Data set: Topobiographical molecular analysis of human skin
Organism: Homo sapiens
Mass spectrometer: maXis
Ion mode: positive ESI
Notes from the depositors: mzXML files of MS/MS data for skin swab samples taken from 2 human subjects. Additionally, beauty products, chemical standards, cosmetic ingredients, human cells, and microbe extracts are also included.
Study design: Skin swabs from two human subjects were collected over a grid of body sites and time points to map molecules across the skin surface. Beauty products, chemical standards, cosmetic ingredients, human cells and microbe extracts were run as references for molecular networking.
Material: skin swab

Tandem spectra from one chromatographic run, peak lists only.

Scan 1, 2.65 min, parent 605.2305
# moderate
265.1666; 367.1905; 592.3716; 602.2081; 195.1256; 210.0098; 177.1157; 394.2398; 191.1113; 464.2463; 496.1811; 499.1971; 588.3421; 309.1868; 601.2897; 99.0391; 305.1530; 362.0464; 388.1410; 543.3118; 549.1292; 204.0796; 259.0918; 334.0633; 575.1759; 250.1166; 221.1364; 267.1609; 353.2206
# intense
591.3524; 587.3251; 249.1124; 365.1419; 603.1946; 251.1175; 602.7114

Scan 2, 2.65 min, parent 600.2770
# faint
161.0961; 232.1014; 268.1249; 187.0735; 186.0659; 237.1229; 145.0636; 188.0836; 481.2774; 208.1096; 495.1498; 122.0712; 159.0811; 206.9955; 216.0745; 287.1552; 581.3000; 143.0473; 156.0814; 159.0361; 210.9674; 248.7925; 253.1357; 365.1453; 463.1203; 115.0559; 168.0818
# moderate
250.1156; 206.0926; 189.0920; 587.3316; 251.1250; 204.0814; 221.1128
# intense
249.1116; 267.1226

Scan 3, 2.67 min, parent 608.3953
# moderate
133.0861; 365.1332; 249.1106; 177.1146; 605.3523; 327.1966; 588.3126; 89.0610; 593.3676; 518.5983; 267.1538; 321.1277; 504.1802; 279.1398; 356.1017; 367.1486; 589.0142; 135.1046; 228.0785; 313.1967; 412.0464; 109.0273; 147.9852; 185.0504; 295.1516; 429.0306; 503.3258; 189.0884; 192.1103; 223.0740; 309.1860; 353.2184
# intense
605.2194; 591.3566; 606.2238; 592.3604

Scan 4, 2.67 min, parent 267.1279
# faint
187.0766; 157.0640; 145.0658; 265.1440; 141.0696; 171.0783; 189.0880; 231.1014; 143.0854; 221.1185; 215.0675; 117.0714; 147.1254; 163.0729; 142.0723; 151.0482; 158.0718; 170.0709; 104.0574; 134.0621; 153.0708; 218.0957; 222.1100; 122.0361; 123.1157
# moderate
250.1163; 115.0544; 116.0614; 144.0543; 159.0791; 128.0626; 129.0714; 219.0989; 251.1201; 131.0460
# intense
249.1127

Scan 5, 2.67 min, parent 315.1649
# moderate
211.0764; 225.0908; 280.1400; 212.0769; 237.0886; 105.0363; 120.0805; 238.0979; 313.1581; 151.0394; 233.0960; 199.0695; 297.1511; 132.0623; 195.0923; 274.0874; 115.0535; 121.0695; 127.0422; 165.0701; 200.0975; 250.1208; 145.0652; 222.0626; 261.1440; 270.2009; 103.0607; 117.0671; 156.0860; 161.0961; 223.0753; 95.0867; 107.0523; 133.0881
# intense
279.1365; 149.0587

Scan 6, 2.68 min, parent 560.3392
# faint
111.0418; 217.1074; 267.0695; 309.1811; 393.1787; 498.4933; 514.0942; 125.0591; 133.0876; 153.0536; 182.0555; 220.0319
# moderate
544.3057; 547.3358; 181.0501; 349.1812; 343.1017; 155.0714; 261.1308; 305.1589; 199.1032; 177.1115; 197.0857; 219.1246; 265.1601; 278.1509; 311.0296; 353.1627; 480.4928; 546.3070; 260.9544; 320.2163; 494.0357; 283.1749; 419.2531
# intense
543.3008

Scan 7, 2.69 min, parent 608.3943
# moderate
592.3687; 221.1380; 593.3537; 606.2225; 588.3330; 606.3579; 391.2770; 588.5393; 598.5629; 133.0860; 592.3500; 142.9974; 283.1668; 337.1132; 353.2524; 395.0338; 279.1664; 397.2378; 398.2449; 400.1158; 122.0932; 229.0704; 339.1774; 401.0828; 590.0859; 591.0909; 239.1570; 266.1773; 589.3210; 592.3374; 309.1861; 365.1397
# intense
591.3573; 605.2194

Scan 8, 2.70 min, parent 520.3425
# faint
505.3160
# moderate
133.0850; 177.1120; 221.1370; 353.2162; 503.2343; 265.1733; 309.1926; 415.2519; 189.0392; 189.1008; 221.0434; 451.4901; 125.0347; 305.0975; 507.4913; 128.9847; 327.2047; 346.9878; 499.0018; 114.0664; 183.0356; 310.1887; 317.9895; 426.2062; 465.1935; 146.0807; 337.1076; 338.1091; 499.4860; 504.2472; 518.6798; 157.0641; 187.0462
# intense
503.3050; 504.3088

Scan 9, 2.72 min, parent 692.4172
# faint
525.2790
# moderate
676.3881; 344.1163; 369.2239; 389.2112; 394.0465; 619.7800; 239.1693; 290.1717; 479.1384; 512.2927; 515.1767; 587.2978; 261.1472; 331.1700; 365.1347; 632.3555; 111.0454; 147.0025; 266.1534; 327.0619; 351.2039; 352.1733; 437.2397; 598.6213; 613.8104; 616.2066; 618.1279; 181.0486; 678.3781
# intense
692.4071; 675.3793

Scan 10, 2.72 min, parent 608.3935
# moderate
309.1860; 605.3594; 177.1127; 547.3275
# intense
591.3574; 588.3314; 267.1548; 221.1385; 592.3624; 606.3526; 156.0392; 492.0844; 351.1779; 175.0974; 269.0648; 589.3218; 196.1184; 219.1216; 265.1366; 303.0487; 499.2905; 541.1823; 564.0067; 365.1301; 606.2932; 215.0179; 309.0273; 342.1386; 518.8157; 563.2232; 593.3834; 307.1552; 321.1378; 503.2954

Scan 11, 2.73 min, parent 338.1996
# moderate
305.0976; 291.0664; 231.1181; 317.1144; 109.1207; 327.6860; 133.0868; 208.1024; 165.0976; 242.1394; 277.0842; 99.0451; 188.0973; 190.9822; 207.1014; 171.0721; 257.1466; 285.2012; 328.6710; 336.2144; 181.0025; 182.0498; 263.1377; 283.0565; 289.1059; 295.0519; 295.1304
# intense
338.1977

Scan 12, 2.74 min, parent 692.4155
# moderate
678.4049; 559.6711; 633.9899; 656.2342; 472.6717; 644.2244; 117.0671; 155.0730; 164.0900; 99.0470; 175.1000; 235.0335; 546.1191; 558.6651; 287.1418; 545.2228; 261.1343; 291.0969; 393.2186; 677.3955; 525.2986; 133.0863; 353.1949; 266.1691; 689.1749
# intense
675.3785; 676.3799; 631.3559

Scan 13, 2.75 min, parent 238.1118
# moderate
144.9798; 189.0883; 192.1079
# intense
120.0814; 166.0876; 105.0311; 132.9893; 140.0716; 103.0559; 219.1128; 236.1015; 119.0740; 196.9210; 219.1481; 104.0594; 193.1008

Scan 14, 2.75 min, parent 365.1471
# intense
133.0833; 146.0399; 243.0944; 175.0790; 94.0426; 116.0582; 135.0330; 143.9976; 183.0921; 237.1505; 120.0479; 123.1191; 179.1030; 305.1704; 359.0416; 137.0607; 155.1018; 218.1309; 267.0630; 326.0415; 361.2110; 203.1019

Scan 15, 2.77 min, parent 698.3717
# moderate
349.0871; 414.1557; 195.1562; 265.0880; 422.1320; 409.2102; 696.2806; 180.9730; 250.1554; 282.1106; 319.1569; 613.3424; 648.0651; 643.3718; 696.5450; 266.0113; 315.1313; 342.2305; 353.2150; 355.1419; 439.2457; 561.5965; 367.1790
# intense
698.3638

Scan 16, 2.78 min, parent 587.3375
# moderate
177.1123; 261.1311; 221.1417; 265.1626; 305.1584; 133.0868; 585.2850; 393.2173; 287.1474; 543.3164; 137.0597; 243.1220; 353.2150; 584.2854; 125.0660; 262.1473; 293.1289; 156.0714; 171.0668; 271.9324; 559.5300; 168.0560; 291.0867; 117.0929; 151.0986; 155.0725; 218.1162; 223.1631; 279.1664; 568.3635; 141.0710; 152.1007; 178.1226; 191.1168; 193.1091
# intense
587.3289

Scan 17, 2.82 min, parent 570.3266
# moderate
267.1225; 387.1920; 167.0729; 250.1179; 205.0840; 129.0690; 381.1614; 237.1167; 438.1837; 160.0883; 251.1783; 161.0964; 206.0982; 243.1179; 251.1324; 383.1319; 430.2173; 209.0974; 300.9789; 375.1958; 243.0900; 248.0843; 411.0339; 452.1391; 532.8890; 567.3660; 405.1834; 387.1699; 187.0725; 406.1900
# intense
249.1132

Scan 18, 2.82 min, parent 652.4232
# moderate
221.1414; 650.3870; 649.3831; 353.1885; 632.3658; 266.1669; 133.0862; 547.1394; 107.0476; 242.0527; 223.0858; 177.1106; 222.1485; 245.0094; 263.1364; 289.9413; 354.2095; 547.7090; 181.0532; 211.1666; 309.1862; 367.2024; 382.1169; 416.1851; 420.1409; 427.4670; 491.2510; 570.6455; 648.3717; 648.4092; 372.2412; 489.1733
# intense
652.4136; 635.3922; 636.3895; 337.1022

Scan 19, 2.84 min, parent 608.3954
# moderate
133.0871; 177.1093; 221.1429; 441.2771; 605.2040; 241.0114; 268.1570; 339.9649; 418.1667; 190.0299; 175.0924; 239.1569; 511.1636; 305.0627; 338.0906; 506.3250; 137.0597; 185.1208; 590.5010; 155.0869; 181.0531; 264.1629; 365.1421; 365.1892; 371.2091; 459.2648; 478.1725; 548.3234; 564.3370; 327.2019; 353.2132; 593.3613; 367.2227
# intense
591.3546; 267.1558; 592.3590

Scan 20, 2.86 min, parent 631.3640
# moderate
150.0651; 201.1168; 343.1003
# intense
629.3064; 177.1111; 155.0706; 437.2389; 393.2092; 133.0844; 587.3443; 305.1562; 199.0966; 107.0517; 335.6677; 411.2140; 499.2992; 111.0418; 246.9176; 371.2283; 543.2978; 130.0889; 137.0656; 160.9951; 349.1914; 527.3228; 178.1129; 309.1880; 387.1936; 299.0024; 352.0277; 454.8529; 233.9405; 243.1281; 304.1467; 468.2472; 629.2506

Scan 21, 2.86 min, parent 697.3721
# intense
676.3854; 131.0430; 181.0479; 294.2191; 307.1079; 639.2934; 195.1395; 281.1729; 423.1987; 451.0744; 477.1341; 537.2164; 245.9376; 334.1541; 683.2499; 210.9933; 502.9843; 521.2637; 694.4138

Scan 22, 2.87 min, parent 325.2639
# moderate
285.2801; 123.0462; 211.0776; 133.0844; 157.1362; 163.0830; 273.1040; 165.0694; 165.1358; 204.0256; 295.1405; 173.0775; 177.1083; 204.0682; 234.1199; 319.0147; 95.0905; 125.0943; 267.1376; 286.2765; 137.0825; 157.0839; 178.9221; 179.1056; 181.1656; 197.1051; 284.1008; 292.0983; 111.0439; 129.0704; 155.1042; 164.1371; 175.0789; 181.0532
# intense
163.1338; 107.0714

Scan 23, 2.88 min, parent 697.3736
# intense
679.4134; 177.0522; 483.1240; 162.0639; 235.1492; 361.0106; 387.1036; 677.4055; 213.0806; 251.0334; 525.2384; 569.2101; 594.6826; 669.3574; 695.6741; 133.0878; 197.0772; 343.2168; 283.0329; 397.2519; 438.1836; 533.1588; 543.1494; 559.2947; 575.1376; 676.3939; 695.2812

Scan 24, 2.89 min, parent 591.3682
# faint
195.1035
# moderate
221.1389; 309.1897; 397.2431; 265.1635; 547.3296; 310.1913; 371.2267; 503.3019; 327.2005; 277.0843; 283.1813; 561.5426; 526.5016; 135.0965; 178.1114; 219.1255; 486.1794; 540.9003; 573.3461; 321.9334; 337.2104; 415.2526; 426.1242; 173.1326; 266.1559; 281.1520; 548.3703; 589.3956; 233.0687; 279.1332; 353.2155; 530.3223; 549.3624
# intense
133.0860; 177.1119

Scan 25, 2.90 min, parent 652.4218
# moderate
591.3537; 151.0434; 178.1147; 265.1581; 649.3809; 221.1382; 293.1562; 365.1363; 529.3338; 207.0070; 421.1075; 133.0886; 572.2142; 225.0770; 332.1947; 485.3000; 539.3386; 548.1515; 600.3300; 151.1093; 182.1250; 199.1425; 288.1635; 301.9146; 309.1707; 327.1995; 354.2172; 386.0953; 304.0942; 353.2289; 347.0801
# intense
635.3818; 181.0502; 337.1025; 177.1103; 636.3860

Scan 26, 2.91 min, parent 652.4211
# moderate
636.3896; 337.1107; 202.1037; 319.1926; 617.3696; 369.2241; 591.3627; 637.4054; 361.7253; 393.2065; 556.9234; 219.1305; 254.0826; 420.1335; 433.1339; 161.0811; 265.1655; 283.1904; 397.2380; 451.1803; 473.5282; 485.2944; 523.1178; 131.0294; 193.1590; 297.0669; 315.0750; 354.2360; 365.1606; 371.1328; 133.0846; 177.1160; 572.2136; 309.1898; 309.1583
# intense
635.3829

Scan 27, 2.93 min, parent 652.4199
# faint
353.2175; 397.2441; 637.3877
# moderate
636.3883; 133.0870; 337.1031; 221.1358; 632.3525; 177.1133; 341.2088; 490.8987; 649.4121; 175.1000; 267.1572; 401.1942; 473.0954; 102.0533; 219.1026; 103.0579; 129.0502; 245.0779; 262.1280; 648.3840; 131.0726; 309.1859; 365.0677; 373.0540; 606.1553; 635.4689
# intense
652.4113; 635.3845

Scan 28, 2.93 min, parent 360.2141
# moderate
305.1579; 338.2114; 252.1234; 263.1480; 219.1244; 351.6958; 137.0574; 133.0872; 210.1181; 227.1786; 199.0676; 164.0786; 230.1217; 274.1394; 175.0955; 208.1000; 343.1564; 147.0459; 207.1156; 218.1053; 261.1349; 313.1475; 352.2045; 210.0905; 232.1342; 340.2180; 341.7158
# intense
349.1852; 349.6891; 163.0747; 351.2018; 350.1890; 197.1086; 357.6701

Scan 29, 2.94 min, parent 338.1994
# moderate
217.1048; 221.1371; 219.1251; 285.1579; 199.0976; 142.0930; 129.0524; 210.1227; 144.0752; 335.6532; 336.1524; 159.9752; 318.6918; 319.1980; 125.0579; 232.1238; 151.0995; 155.0999; 251.0807; 99.0450; 298.1677; 323.1974
# intense
133.0858; 338.1951; 177.1098; 241.1360; 329.1889; 263.1470; 175.0948; 195.1210; 197.1129

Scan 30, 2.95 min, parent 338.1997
# moderate
243.1551; 254.1331; 307.1672; 166.0897; 177.1135; 242.1331; 267.0726; 297.1017; 185.1080; 175.0998; 203.0698; 291.0562; 164.1104; 207.0584; 296.1593; 113.0642; 169.0343; 217.1197; 263.1489; 315.1560; 155.0746
# intense
329.1894; 219.1232; 133.0880; 329.6880; 232.1286; 221.1385

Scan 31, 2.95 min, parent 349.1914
# moderate
338.6946; 340.2109; 221.1421; 339.2029; 199.1244; 186.1181; 188.1055; 347.2060; 153.1249; 210.1130; 219.1186; 251.1311; 274.1420; 327.2142; 304.1051; 333.1700; 212.0488; 261.1278; 349.1936; 102.0633; 133.0879; 156.1087; 224.0817; 252.1182; 310.0961; 307.1881; 174.0912; 232.1377; 243.1582; 311.0751; 327.0366; 329.2010; 341.2124; 307.1637
# intense
185.1142; 338.2024

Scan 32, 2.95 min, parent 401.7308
# moderate
393.7118; 390.7346; 382.7224; 391.2336; 401.7262; 399.2532; 387.1833; 133.0878; 369.1306; 296.1505; 238.1465; 239.0830; 322.1331; 349.1884; 245.0629; 261.0443; 114.1046; 215.0383; 241.1442; 265.1689; 303.0832; 144.0811; 182.0498; 215.0732; 247.1030; 121.1066; 235.0596; 286.1622; 321.0991; 327.2020; 347.1618; 391.7308; 399.2084; 167.0768
# intense
393.2092; 394.2094

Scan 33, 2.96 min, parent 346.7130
# moderate
340.2119; 227.0605; 245.0717; 338.6936; 163.0765; 133.0855; 186.1189; 345.1237; 338.1966; 294.1748; 345.1634; 107.0497; 137.0341; 186.0876; 297.0632; 139.0757; 164.0773; 221.1451; 323.1508; 142.0811; 230.1036; 241.1256; 345.0868; 197.1052; 296.1593; 326.6592; 327.0078; 328.1845; 336.2216; 99.0925; 131.0680; 199.1312; 268.0710; 285.0299; 313.2635
# intense
185.1153

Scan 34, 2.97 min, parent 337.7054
# moderate
318.1966; 188.1022; 177.1150; 196.0869; 221.1393; 330.1871; 133.0854; 254.1399; 277.0934; 166.0847; 199.1252; 242.1486; 151.0482; 326.1240; 240.1049; 241.0392; 307.6866; 320.2873; 327.2169; 240.1295; 271.1691; 146.0951; 210.1200; 245.0654; 276.1517; 319.1895
# intense
329.1876; 329.6892

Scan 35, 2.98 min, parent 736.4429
# faint
675.4026; 733.2649; 365.1382
# moderate
720.3978; 723.4310; 395.2313; 177.1104; 265.1656; 189.0774; 547.1772; 582.1680; 261.1342; 433.9325; 455.0905; 111.0450; 123.0838; 129.0569; 145.0995; 182.0471; 305.1644; 309.2090; 340.6655; 526.2870; 584.1220; 133.0866; 237.1076; 251.0618; 310.1886; 525.3023; 531.0961; 560.8570; 590.6171; 680.4103; 311.2072
# intense
736.4322; 719.4055

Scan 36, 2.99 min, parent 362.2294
# moderate
126.0660; 327.1768; 175.0934; 219.0951; 235.1432; 284.1814; 305.1496; 318.1915; 359.1809; 212.1298; 353.0356
# intense
133.0850; 360.7098; 360.2086; 177.1125; 263.1446; 241.1356; 351.1994; 243.1476; 105.0317; 155.1003; 199.1301; 163.0761; 164.0815; 351.6974; 265.1656; 327.2069; 221.1375; 222.1455; 343.1518; 340.2069; 360.1499

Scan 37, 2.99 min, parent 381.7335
# moderate
362.2231; 380.1907; 349.1817; 370.7303; 188.1034; 372.1982; 218.1003; 133.0885; 285.1544; 374.2108; 177.1133; 195.1188; 232.1286; 362.7286; 379.7119; 321.1232; 379.6798; 276.1550; 252.1219; 307.1837; 243.1427; 251.0807; 277.0921; 208.1469; 274.1407; 307.6866; 363.2361
# intense
371.2000; 371.7009; 248.1387; 373.2138; 373.7142; 379.1798

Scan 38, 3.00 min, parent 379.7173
# faint
221.1394; 261.1382; 263.1466; 374.2198; 378.1593; 316.1768; 347.1743; 99.0445; 219.1277; 254.1441; 230.1158
# moderate
360.2086; 373.2142; 360.7080; 368.7217; 248.1395; 362.2222; 369.2216; 133.0861; 370.7346; 177.1144; 232.1310; 372.2002; 373.7189; 252.1254; 305.1568; 318.1677; 362.7272; 210.1176; 375.2067; 197.1085; 349.1833; 372.7034; 166.0904
# intense
371.1985; 371.6991

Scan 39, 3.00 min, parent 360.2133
# moderate
283.1857; 232.1359; 134.0866; 283.1634; 319.0752; 122.0646; 155.0993; 201.0097; 352.1983; 295.0381
# intense
133.0858; 219.1232; 351.1988; 163.0773; 241.1348; 199.1261; 197.1087; 177.1120; 263.1512; 175.1017; 329.1837; 221.1353; 341.2107; 217.1104; 351.6975; 327.1954; 243.1470; 265.1602; 338.1979; 155.0718; 261.1353; 144.0788; 173.0801; 105.0319; 199.0973

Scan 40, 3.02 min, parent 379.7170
# moderate
360.7079; 370.7341; 133.0864; 171.1032; 369.2186; 373.7131; 368.7197; 371.2325; 360.2091; 379.7119; 285.1663; 189.1131; 296.1552; 347.1676; 177.1108; 374.2169; 377.2250; 349.1884; 305.1552; 219.1224; 241.1358; 372.2117; 252.1303; 166.0910; 375.2030; 99.0430; 248.1407; 362.2214; 362.7268; 284.0539; 173.0670; 371.1516
# intense
371.1954; 371.6991; 373.2122
